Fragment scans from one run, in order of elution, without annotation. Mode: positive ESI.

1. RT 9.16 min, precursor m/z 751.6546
```
59.0632 | 12%
88.1127 | 2%
545.4540 | 1%
751.6527 | 100%
```

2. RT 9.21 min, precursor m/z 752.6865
```
59.0634 | 29%
60.0841 | 7%
74.0982 | 29%
88.0762 | 6%
88.1139 | 100%
203.1760 | 5%
361.2713 | 40%
369.3521 | 13%
389.3026 | 6%
392.2930 | 26%
535.4470 | 12%
611.5394 | 27%
637.5397 | 8%
711.5560 | 6%
717.6097 | 8%
735.5946 | 10%
735.6613 | 5%
741.5889 | 5%
741.6115 | 6%
750.2351 | 5%
```

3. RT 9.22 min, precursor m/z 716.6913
```
59.0638 | 24%
716.6898 | 100%
```

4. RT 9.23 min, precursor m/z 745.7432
```
88.0770 | 4%
88.1135 | 48%
184.0725 | 2%
745.7373 | 100%
```

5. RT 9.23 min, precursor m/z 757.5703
```
83.0861 | 4%
100.1131 | 100%
184.0732 | 10%
337.2429 | 28%
338.2440 | 21%
397.2935 | 6%
398.2886 | 3%
417.3164 | 3%
696.5789 | 9%
697.5855 | 82%
```

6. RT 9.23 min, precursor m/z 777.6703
```
59.0639 | 12%
184.0741 | 1%
571.4724 | 1%
592.3535 | 1%
641.6422 | 1%
660.6534 | 1%
777.6693 | 100%
```

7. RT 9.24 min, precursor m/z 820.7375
```
74.1001 | 3%
83.0888 | 1%
100.1134 | 2%
101.1098 | 1%
102.1290 | 15%
184.0732 | 4%
341.2247 | 1%
509.4444 | 3%
521.4310 | 1%
547.4699 | 2%
575.5021 | 1%
680.6249 | 6%
697.5900 | 4%
743.6140 | 4%
760.5878 | 13%
760.6394 | 1%
761.5441 | 2%
761.6161 | 4%
762.5876 | 2%
785.6926 | 4%
803.6694 | 2%
820.7282 | 100%
```

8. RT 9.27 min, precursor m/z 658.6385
```
360.3516 | 13%
369.3515 | 78%
473.2606 | 4%
640.6261 | 100%
641.5841 | 11%
658.6464 | 59%
```

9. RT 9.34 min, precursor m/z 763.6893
```
463.3800 | 14%
464.3812 | 22%
465.3922 | 33%
466.3972 | 51%
467.4098 | 43%
468.4142 | 64%
489.3934 | 22%
490.3976 | 42%
492.4118 | 13%
517.4252 | 17%
518.4285 | 41%
519.4422 | 13%
520.4441 | 29%
521.4570 | 36%
522.4597 | 80%
545.4567 | 20%
546.4606 | 58%
548.4756 | 24%
574.4909 | 26%
575.5034 | 30%
576.5074 | 100%
746.6376 | 32%
```

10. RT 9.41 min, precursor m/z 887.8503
```
88.1134 | 26%
89.1166 | 5%
184.0719 | 7%
573.4890 | 7%
574.4913 | 10%
575.4989 | 21%
576.4730 | 5%
576.4983 | 16%
578.5168 | 6%
590.4752 | 6%
599.5070 | 5%
600.5127 | 9%
601.5203 | 5%
613.4879 | 6%
614.4850 | 7%
717.6048 | 7%
782.7403 | 11%
786.6005 | 86%
800.6215 | 5%
800.6612 | 6%
870.7209 | 44%
887.8463 | 100%
```

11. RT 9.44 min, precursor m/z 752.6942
```
88.1144 | 54%
211.2099 | 17%
439.3754 | 54%
451.3833 | 17%
452.3784 | 26%
481.4113 | 29%
493.4193 | 23%
494.4343 | 48%
495.4328 | 39%
507.4423 | 23%
508.4439 | 22%
510.4665 | 31%
521.4537 | 15%
522.4590 | 39%
523.4677 | 48%
534.4717 | 18%
543.4294 | 27%
550.4918 | 36%
551.4948 | 38%
565.5062 | 20%
569.5174 | 22%
743.6155 | 100%
```

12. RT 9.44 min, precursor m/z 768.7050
```
74.0979 | 10%
184.0735 | 5%
439.3871 | 1%
511.3778 | 2%
521.4562 | 1%
551.4752 | 1%
579.5210 | 1%
627.5344 | 3%
750.6605 | 2%
750.7230 | 1%
751.6525 | 1%
768.6982 | 100%
```

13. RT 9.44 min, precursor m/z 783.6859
```
88.1132 | 100%
89.1164 | 12%
184.0728 | 39%
185.0752 | 5%
496.4416 | 3%
524.4736 | 6%
551.5111 | 3%
552.5052 | 12%
724.4974 | 5%
766.6793 | 4%
```

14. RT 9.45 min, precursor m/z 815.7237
```
184.0727 | 39%
257.2100 | 6%
261.2212 | 9%
494.4292 | 8%
516.4100 | 8%
517.4235 | 53%
518.4279 | 93%
519.4398 | 59%
520.4434 | 100%
521.4565 | 6%
522.4597 | 10%
544.4432 | 10%
570.4581 | 6%
572.4733 | 6%
573.4882 | 12%
574.4907 | 32%
597.4857 | 32%
598.4908 | 95%
599.5012 | 9%
600.5053 | 29%
780.6515 | 13%
798.6669 | 99%
```

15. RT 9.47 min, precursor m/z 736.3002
```
74.0973 | 10%
116.1416 | 11%
183.1661 | 7%
184.0753 | 13%
210.9843 | 6%
313.2698 | 3%
431.2749 | 8%
439.3773 | 100%
465.3907 | 15%
491.4126 | 4%
493.4117 | 3%
519.4329 | 82%
519.4600 | 19%
547.4523 | 7%
549.4752 | 24%
575.5150 | 5%
611.2747 | 5%
676.1649 | 7%
683.5527 | 10%
701.5851 | 23%
701.6398 | 8%
719.5618 | 10%
```

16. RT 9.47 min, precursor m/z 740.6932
```
439.3778 | 26%
440.3815 | 62%
441.3846 | 52%
466.3963 | 8%
467.4030 | 13%
468.4132 | 14%
469.4152 | 14%
493.4242 | 6%
494.4279 | 20%
495.4313 | 26%
496.4435 | 3%
497.4467 | 4%
521.4553 | 18%
522.4590 | 70%
523.4620 | 100%
550.4899 | 13%
551.4937 | 24%
579.5224 | 6%
723.6425 | 4%
```

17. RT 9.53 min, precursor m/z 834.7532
```
88.1135 | 66%
521.4527 | 4%
547.4714 | 3%
549.4860 | 2%
575.5017 | 19%
577.5195 | 2%
603.5327 | 6%
834.7476 | 100%
```

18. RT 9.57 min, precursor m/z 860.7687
```
88.1135 | 45%
547.4685 | 3%
549.4854 | 4%
573.4858 | 4%
575.4986 | 3%
601.5162 | 23%
843.7044 | 2%
860.7621 | 100%
```

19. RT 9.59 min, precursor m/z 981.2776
```
221.0824 | 2%
281.0478 | 5%
282.0522 | 3%
291.2278 | 3%
341.0152 | 3%
342.0204 | 2%
355.0680 | 5%
356.0636 | 3%
415.0327 | 1%
429.0896 | 6%
430.0883 | 5%
503.1060 | 5%
504.1086 | 4%
655.4892 | 2%
656.4951 | 3%
795.6489 | 3%
896.7019 | 2%
921.6250 | 3%
963.7249 | 11%
964.2495 | 2%
964.7228 | 41%
981.2651 | 100%
```

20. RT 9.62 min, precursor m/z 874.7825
```
74.0990 | 3%
100.1126 | 1%
101.1112 | 1%
102.1291 | 24%
184.0728 | 2%
577.5120 | 1%
601.5162 | 2%
786.5955 | 2%
787.5983 | 13%
857.6629 | 2%
874.7742 | 100%
```

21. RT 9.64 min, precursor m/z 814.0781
```
124.9965 | 3%
184.0725 | 100%
287.2547 | 4%
493.4262 | 33%
515.4163 | 7%
517.4308 | 5%
519.4407 | 5%
541.4225 | 11%
571.4705 | 5%
573.4847 | 8%
575.4988 | 12%
597.4991 | 8%
599.4971 | 21%
796.6949 | 6%
797.6497 | 5%
```

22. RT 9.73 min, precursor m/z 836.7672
```
88.1136 | 68%
549.4843 | 6%
577.5157 | 37%
836.7612 | 100%
```

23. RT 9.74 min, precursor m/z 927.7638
```
59.0617 | 16%
102.1288 | 100%
103.0859 | 7%
103.1309 | 11%
601.5161 | 70%
603.5410 | 8%
604.5278 | 6%
615.4910 | 6%
615.5015 | 10%
626.5217 | 8%
645.4727 | 8%
771.6406 | 7%
771.6680 | 7%
812.5948 | 13%
812.6237 | 10%
821.6517 | 9%
895.7464 | 10%
910.6677 | 22%
910.7021 | 37%
910.7386 | 10%
```

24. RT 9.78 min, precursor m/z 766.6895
```
183.1735 | 3%
265.2514 | 4%
465.3908 | 4%
467.4048 | 100%
493.4207 | 60%
495.4363 | 46%
521.4511 | 76%
523.4692 | 6%
549.4819 | 88%
577.5133 | 58%
749.6587 | 6%
766.6839 | 54%
```

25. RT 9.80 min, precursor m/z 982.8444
```
88.1132 | 6%
104.0720 | 1%
597.4922 | 1%
601.5151 | 2%
797.6522 | 3%
798.6443 | 2%
881.7215 | 2%
897.6728 | 6%
897.6975 | 4%
900.7108 | 27%
923.6405 | 1%
924.7026 | 4%
924.7347 | 2%
924.7647 | 1%
950.7781 | 3%
950.8007 | 2%
965.7333 | 3%
982.8342 | 100%
```

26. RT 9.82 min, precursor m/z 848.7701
```
74.0986 | 18%
100.1132 | 1%
184.0726 | 1%
544.4396 | 1%
549.4922 | 1%
566.4195 | 1%
567.4372 | 1%
761.5825 | 4%
831.7975 | 2%
848.7598 | 100%
```

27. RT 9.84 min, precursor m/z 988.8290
```
88.1131 | 13%
519.4393 | 1%
521.4543 | 1%
522.4561 | 1%
625.5165 | 1%
649.4049 | 1%
675.5333 | 1%
677.5351 | 2%
792.6772 | 1%
792.7093 | 3%
824.6746 | 6%
893.5315 | 2%
907.5171 | 3%
923.5390 | 1%
923.7260 | 1%
935.6074 | 1%
953.5912 | 2%
953.6130 | 1%
970.6721 | 2%
971.6558 | 9%
971.7125 | 1%
988.8251 | 100%
```

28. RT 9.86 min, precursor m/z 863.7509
```
88.1135 | 20%
550.4877 | 3%
551.5021 | 52%
552.5057 | 100%
576.5076 | 5%
578.5176 | 3%
590.4841 | 6%
846.7202 | 23%
```

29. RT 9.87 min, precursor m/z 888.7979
```
88.1134 | 51%
575.5016 | 32%
577.5167 | 65%
589.4812 | 2%
601.5175 | 21%
603.5322 | 5%
615.4966 | 3%
871.7347 | 14%
888.7889 | 100%
```

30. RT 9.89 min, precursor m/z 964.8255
```
88.1132 | 12%
102.1282 | 1%
575.5001 | 1%
603.5354 | 1%
615.4968 | 1%
629.5462 | 1%
651.5344 | 3%
653.5486 | 21%
947.7655 | 5%
964.8195 | 100%
```

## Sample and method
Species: Homo sapiens
Clinical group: Sudden Infant Death Syndrome
Material: postmortem serum
Method: positive mode
Project: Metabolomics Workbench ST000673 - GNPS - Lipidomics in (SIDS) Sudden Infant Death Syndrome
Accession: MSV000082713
